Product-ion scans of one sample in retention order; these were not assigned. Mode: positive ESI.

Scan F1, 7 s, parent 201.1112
MAIN PEAKS (15-100%): 111.0732 129.0412 183.0886
OTHER PEAKS (0-15%): 147.1552 169.1016

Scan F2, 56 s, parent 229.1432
MAIN PEAKS (15-100%): 129.1026 147.1130 211.1904
OTHER PEAKS (0-15%): 111.0919 193.1555 197.1233

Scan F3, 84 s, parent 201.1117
MAIN PEAKS (15-100%): 111.0934 129.0831 183.1277
OTHER PEAKS (0-15%): 101.1087 147.0905 169.0198

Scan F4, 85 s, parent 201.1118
MAIN PEAKS (15-100%): 111.0914 129.0583 183.0986
OTHER PEAKS (0-15%): 101.1026 147.0896 168.9833

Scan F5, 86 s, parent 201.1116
MAIN PEAKS (15-100%): 111.0970 129.0920 183.1067
OTHER PEAKS (0-15%): 101.1341 147.1427 169.0146

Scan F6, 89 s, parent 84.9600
MAIN PEAKS (15-100%): 57.2043 59.0415 67.0932
OTHER PEAKS (0-15%): 56.0427

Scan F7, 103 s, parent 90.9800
MAIN PEAKS (15-100%): 73.0132
OTHER PEAKS (0-15%): 71.0346

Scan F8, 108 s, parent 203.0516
MAIN PEAKS (15-100%): 129.1615 143.0943
OTHER PEAKS (0-15%): 81.0526 83.0022 113.0987 185.1349

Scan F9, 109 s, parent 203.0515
MAIN PEAKS (15-100%): 143.0406
OTHER PEAKS (0-15%): 80.9688 83.0581 113.0359 159.1025 185.1227

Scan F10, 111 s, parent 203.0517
MAIN PEAKS (15-100%): 143.1308 185.0066
OTHER PEAKS (0-15%): 83.0759 175.0867

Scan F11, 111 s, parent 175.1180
MAIN PEAKS (15-100%): 60.0478 116.0787 130.0825 157.1153 158.0715
OTHER PEAKS (0-15%): 70.0798 112.1133 114.1208

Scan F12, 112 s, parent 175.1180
MAIN PEAKS (15-100%): 60.0701 116.1221 130.1340 157.1219 158.0874
OTHER PEAKS (0-15%): 70.0690 112.1189

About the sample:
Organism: Homo sapiens
MS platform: LTQ Orbitrap Velos (Thermo Scientific)
Preparation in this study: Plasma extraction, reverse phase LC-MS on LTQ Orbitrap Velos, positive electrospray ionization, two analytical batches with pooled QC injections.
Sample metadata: material: maternal plasma
Data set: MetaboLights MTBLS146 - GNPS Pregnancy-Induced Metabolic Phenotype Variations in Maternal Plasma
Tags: Homo sapiens
